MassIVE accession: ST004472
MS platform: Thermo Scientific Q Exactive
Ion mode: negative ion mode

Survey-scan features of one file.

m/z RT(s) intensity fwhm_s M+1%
308.119 125 3.5e5 6 32
249.149 125 2.3e5 8 16
309.127 125 2.2e5 12 -
303.127 125 1.7e5 9 32
315.136 127 4.9e5 7 -
547.282 127 2.0e5 7 34
485.282 127 9.4e5 11 31
300.637 127 7.6e5 6 39
535.283 127 6.0e5 6 29
489.277 127 5.2e5 16 -
283.110 127 2.4e5 7 17
201.022 127 1.7e5 13 -
230.997 127 1.3e5 13 -
841.501 127 6.8e5 6 52
230.013 127 2.9e5 12 -
653.300 127 2.6e5 6 34
321.174 127 2.2e5 6 17
339.044 127 1.8e5 13 -
497.293 127 1.5e5 8 28
247.082 127 1.3e5 6 -
323.124 127 1.2e5 7 36
839.486 128 7.0e5 6 54
317.212 128 1.4e5 6 27
298.072 128 1.2e5 8 -
291.614 128 8.7e5 6 30
285.614 128 5.8e5 6 34
315.196 128 1.6e5 6 19
223.134 129 4.3e5 7 15
817.501 129 2.8e5 6 49
297.243 129 2.0e5 6 22
243.992 129 1.8e5 17 -
324.132 129 1.8e5 9 39
105.920 129 1.3e5 19 -
297.127 129 3.5e5 17 33
268.997 129 2.4e5 10 -
159.056 130 1.1e5 10 -
280.612 130 3.9e5 6 38
373.180 130 3.5e5 5 28
257.176 130 1.8e5 5 16
269.212 130 1.8e5 6 18
278.606 130 9.4e5 8 31
432.221 130 6.3e5 6 26
290.083 130 1.5e5 6 30
281.619 131 1.2e5 5 50
303.109 131 3.5e5 7 30
551.267 131 1.2e5 7 -
282.020 131 1.1e5 5 -
217.017 132 3.4e5 9 9
451.273 132 1.2e5 5 -
209.118 132 1.9e5 6 15
497.167 132 1.4e5 5 25
248.080 133 6.5e5 5 29
307.627 133 1.9e5 7 32
239.129 133 2.4e5 8 -
207.102 133 1.2e5 6 -
304.117 133 1.1e5 15 -
241.072 133 1.1e5 6 -
513.288 134 1.5e5 11 33
269.131 135 2.2e5 7 -
273.134 135 1.1e5 9 -
221.083 136 1.6e5 5 -
301.627 136 1.7e5 7 41
313.238 136 1.5e5 5 -
430.332 137 4.2e5 5 33
386.273 137 1.1e5 5 -
181.087 137 1.5e5 9 -
269.118 137 1.1e5 6 -
308.635 138 2.4e5 9 -
473.164 138 1.7e5 6 -
246.007 138 7.3e5 18 9
297.108 138 2.1e5 6 -
137.024 138 1.9e5 7 -
440.316 138 1.4e5 4 33
515.304 138 8.5e5 8 32
402.300 138 2.5e5 5 -
271.228 138 2.5e5 6 20
426.301 138 1.8e5 6 37
428.317 138 1.1e5 5 -
300.619 138 2.1e5 12 34
793.501 138 1.4e5 6 -
416.317 139 1.8e5 6 37
396.348 139 8.4e5 5 30
370.278 139 1.4e5 5 -
430.184 139 1.3e5 5 -
232.023 139 1.2e5 5 -
277.145 139 2.7e5 7 19
394.332 139 1.8e5 5 -
360.200 140 4.6e5 5 27
367.358 140 4.1e5 5 29
325.217 140 2.9e5 7 30
339.217 140 2.8e5 4 20
96.960 140 2.7e5 5 -
423.220 140 2.5e5 5 21
382.332 140 2.5e5 4 28
312.132 140 1.7e5 4 -
743.485 140 1.5e5 3 -
379.357 140 1.1e5 4 -
353.342 140 3.8e5 5 24
392.317 140 2.4e5 4 26
348.141 140 2.1e5 4 -
350.175 140 1.5e5 4 -
263.130 140 2.6e5 5 31
150.056 140 2.0e5 3 -
168.066 140 1.9e5 5 -
284.246 140 1.6e5 3 -
745.501 140 1.3e5 5 -
255.212 140 1.3e5 4 -
339.326 141 7.1e5 5 26
368.316 141 4.2e5 4 24
325.311 141 3.7e5 5 18
277.028 141 2.0e5 10 -
367.348 141 1.6e5 4 -
359.295 141 1.5e5 4 -
465.267 141 1.5e5 3 -
357.185 141 1.1e5 3 -
167.071 141 1.1e5 6 -
305.124 141 3.1e5 9 -
225.113 141 3.1e5 6 -
594.222 141 1.8e5 8 -
361.311 141 1.4e5 4 -
263.013 141 4.6e5 15 -
169.087 141 2.9e5 4 -
351.326 141 2.7e5 5 -
468.120 141 2.1e5 3 -
636.506 141 1.7e5 2 -
195.139 141 1.6e5 4 -
614.207 141 1.2e5 4 -
785.495 141 1.1e5 3 -
357.279 142 7.5e5 5 -
333.279 142 5.5e5 6 31
593.228 142 4.0e5 9 -
363.209 142 3.8e5 5 -
335.295 142 3.7e5 4 -
659.503 142 2.4e5 3 58
355.167 142 2.2e5 2 -
328.043 142 1.8e5 3 -
319.263 142 1.5e5 2 -
342.246 142 1.4e5 4 -
276.029 142 1.4e5 2 -
303.607 142 1.3e5 1 -
324.200 142 1.2e5 2 -
349.310 142 1.2e5 2 -
259.232 142 1.1e5 2 -
633.488 142 8.1e5 3 62
657.487 142 4.3e5 3 57
96.960 142 3.3e5 2 -
629.456 142 3.2e5 3 41
345.244 142 2.3e5 5 -
637.282 142 2.1e5 6 -
255.992 142 1.2e5 4 -
119.017 142 9.3e5 1 -
273.185 142 3.7e5 6 19
635.503 142 2.9e5 3 -
615.535 142 2.5e5 2 -
73.249 142 1.6e5 3 -
350.215 142 1.3e5 3 -
639.534 142 1.3e5 2 -
287.202 142 1.3e5 1 -
172.991 143 8.6e5 8 -
250.019 143 7.6e5 9 -
315.232 143 6.9e5 6 23
296.606 143 6.0e5 10 -
605.456 143 4.9e5 3 52
254.622 143 4.7e5 6 -
143.107 143 3.5e5 75 -
399.220 143 3.4e5 4 -
317.249 143 2.8e5 7 -
259.969 143 2.5e5 4 -
323.295 143 2.2e5 4 -
358.283 143 2.1e5 4 -
273.098 143 2.0e5 4 -
593.550 143 2.0e5 3 -
348.159 143 1.8e5 3 -
138.056 143 1.7e5 5 -
370.169 143 1.6e5 3 -
468.621 143 1.6e5 3 -
576.229 143 1.4e5 4 -
650.278 143 1.3e5 2 -
613.519 143 7.2e5 4 62
609.488 143 6.1e5 4 49
288.609 143 4.5e5 3 46
589.518 143 4.4e5 4 -
457.153 143 3.2e5 5 -
199.097 143 2.7e5 4 -
250.027 143 2.4e5 7 -
319.241 143 2.1e5 2 -
257.228 143 1.7e5 2 -
289.217 143 1.7e5 2 -
293.611 143 1.6e5 2 -
320.169 143 8.6e5 6 30
96.960 143 4.4e5 2 -
300.200 143 2.5e5 3 -
82.954 143 1.8e5 3 -
271.191 143 1.7e5 2 -
295.263 143 9.3e5 6 28
284.113 143 6.8e5 4 -
480.278 143 5.5e5 5 -
377.236 143 3.6e5 5 -
233.012 143 3.4e5 3 -
124.991 143 2.6e5 8 -
201.022 143 1.8e5 2 -
166.062 143 1.6e5 2 -
344.244 143 1.6e5 3 -
271.145 143 1.5e5 2 -
529.283 143 1.3e5 5 -
203.002 144 4.9e5 5 -
182.045 144 4.8e5 5 -
287.105 144 4.7e5 8 -
341.269 144 4.2e5 6 -
95.952 144 4.1e5 6 -
112.971 144 2.8e5 2 -
315.137 144 2.5e5 9 -
229.958 144 2.3e5 2 -
421.298 144 2.1e5 3 -
489.325 144 1.9e5 2 -
331.190 144 1.8e5 3 -
403.288 144 1.9e5 4 -
271.255 144 1.9e5 4 -
327.959 144 8.4e5 5 -
335.151 144 4.8e5 6 -
393.240 144 4.3e5 4 -
224.997 144 3.7e5 2 -
275.045 144 2.9e5 4 -
591.534 144 2.9e5 4 -
581.456 144 2.8e5 2 -
249.185 144 2.7e5 6 -
339.209 144 2.6e5 4 -
553.519 144 2.5e5 2 -
590.522 144 2.2e5 3 -
457.331 144 2.0e5 4 -
421.272 144 1.9e5 5 -
446.326 144 1.9e5 2 -
243.991 145 2.5e5 5 -
327.043 145 2.4e5 2 -
301.050 145 2.2e5 2 -
134.894 145 2.2e5 2 -
151.040 145 2.0e5 5 -
143.071 145 1.8e5 6 -
481.282 145 1.2e5 5 -
284.417 145 4.4e5 3 -
294.619 145 3.8e5 6 -
511.272 145 3.6e5 5 -
163.040 145 2.5e5 2 -
286.184 145 2.5e5 4 -
247.170 145 2.4e5 3 -
390.161 145 2.2e5 6 -
236.173 145 2.0e5 5 -
569.278 145 1.9e5 2 -
668.280 145 1.9e5 3 -
351.220 145 9.2e5 5 -
562.491 145 4.9e5 4 -
303.398 145 4.9e5 3 -
171.102 145 3.6e5 5 -
399.089 145 3.0e5 5 -
444.163 145 2.9e5 3 -
122.975 145 2.5e5 5 -
381.058 145 2.5e5 4 -
271.228 145 2.3e5 3 -
187.097 145 1.8e5 3 -
654.302 145 1.7e5 2 -
233.155 146 5.7e5 5 18
289.616 146 4.2e5 5 40
339.253 146 3.0e5 5 -
293.248 146 2.8e5 6 -
557.456 146 2.4e5 5 -
280.387 146 2.4e5 4 -
293.629 146 2.3e5 2 -
239.108 146 2.3e5 3 -
348.177 146 7.8e5 5 37
560.475 146 5.9e5 4 -
281.100 146 5.7e5 2 -
256.369 146 4.7e5 4 -
303.067 146 4.0e5 2 -
251.201 146 3.5e5 5 -
309.170 146 2.9e5 4 -
278.606 146 2.5e5 3 -
451.150 146 2.5e5 6 -
327.421 146 1.8e5 3 -
256.105 146 5.4e5 5 -
316.257 146 4.5e5 4 -
375.220 146 4.0e5 6 -
326.121 146 2.7e5 6 -
154.014 146 2.3e5 9 -
207.139 146 2.3e5 6 -
366.210 146 2.3e5 4 -
352.224 146 2.1e5 4 -
509.456 146 2.0e5 2 -
393.267 146 1.7e5 5 -
487.342 146 1.7e5 4 -
533.456 146 1.6e5 3 -
166.062 146 1.6e5 18 -
249.150 147 5.0e5 4 -
578.245 147 2.9e5 4 -
272.168 147 2.6e5 4 -
485.326 147 2.1e5 5 -
525.487 147 2.0e5 2 -
265.217 147 1.9e5 4 -
364.151 147 1.6e5 3 -
280.138 147 9.2e5 5 -
357.149 147 7.4e5 5 -
275.201 147 4.2e5 5 -
258.241 147 3.1e5 5 -
545.314 147 3.0e5 6 -
626.269 147 3.0e5 6 -
404.150 147 2.3e5 3 -
313.238 147 2.1e5 5 -
149.024 147 2.0e5 4 -
255.631 147 2.0e5 3 -
251.012 147 2.0e5 6 -
349.167 147 1.8e5 5 -
384.311 147 1.4e5 2 -
483.441 147 1.3e5 3 -
108.045 147 1.3e5 13 -
252.204 147 1.2e5 2 -
236.105 147 5.6e5 4 -
263.140 147 2.6e5 4 -
239.201 147 2.4e5 6 -
295.133 147 2.3e5 2 -
344.231 147 1.9e5 4 -
237.185 147 1.5e5 3 -
194.057 147 1.4e5 11 -
396.348 147 1.4e5 3 -
152.035 147 1.4e5 20 -
670.296 147 1.3e5 6 -
223.170 147 8.8e5 5 -
367.165 147 1.8e5 3 -
316.970 147 1.1e5 5 -
83.025 148 6.6e5 2 -
225.186 148 3.1e5 5 -
180.030 148 2.3e5 15 -
299.075 148 2.1e5 4 -
258.153 148 6.4e5 5 20
343.227 148 6.2e5 6 -
356.171 148 3.5e5 5 20
319.227 148 2.8e5 12 -
187.133 148 1.9e5 4 -
220.146 148 1.7e5 2 -
270.076 148 1.2e5 4 -
247.898 148 1.1e5 5 -
237.150 148 1.1e5 10 -
221.154 148 6.3e5 5 -
291.124 148 5.6e5 5 17
239.129 148 2.2e5 7 -
352.158 148 1.4e5 2 -
321.243 148 1.3e5 7 -
374.139 149 1.9e5 10 -
149.133 149 1.3e5 3 -
193.123 149 4.7e5 5 -
249.125 149 1.3e5 4 -
224.173 149 1.7e5 4 -
221.082 150 9.0e5 4 10
627.519 150 3.4e5 4 44
258.991 150 2.4e5 6 -
656.553 150 2.0e5 4 -
335.653 150 1.3e5 6 -
407.316 150 1.1e5 4 -
531.299 150 6.5e5 7 30
401.200 150 5.0e5 6 23
334.161 150 2.3e5 3 55
328.664 150 3.8e5 12 -
314.582 150 1.7e5 4 -
283.987 150 1.5e5 5 -
378.167 150 1.4e5 6 -
273.091 150 1.4e5 6 -
359.222 150 1.2e5 12 -
387.238 151 3.6e5 6 -
335.152 151 2.7e5 6 -
293.212 151 1.8e5 8 -
357.101 151 1.8e5 6 -
313.181 151 1.3e5 6 -
415.179 151 1.2e5 6 -
315.196 151 6.3e5 5 21
327.154 151 4.0e5 6 43
276.029 151 2.9e5 5 -
417.195 151 2.8e5 6 19
240.106 152 5.8e5 6 14
197.154 152 2.4e5 8 -
317.212 152 2.4e5 13 21
173.118 152 1.9e5 8 -
329.671 152 2.0e5 9 37
297.621 152 1.4e5 5 -
230.122 152 3.2e5 6 -
221.104 152 1.5e5 15 -
270.215 153 2.3e5 7 -
185.154 153 8.9e5 6 13
329.170 153 5.5e5 8 14
297.614 153 3.5e5 7 37
274.048 153 2.0e5 5 -
485.248 153 1.8e5 6 57
594.240 154 3.6e5 6 36
283.115 154 3.4e5 6 -
508.303 154 1.8e5 5 -
363.165 154 1.4e5 5 -
696.314 154 9.1e5 7 22
246.991 154 6.8e5 6 -
255.197 154 3.3e5 5 17
415.321 154 2.0e5 6 -
257.175 154 1.9e5 5 -
264.138 154 1.8e5 5 -
474.256 154 1.6e5 4 -
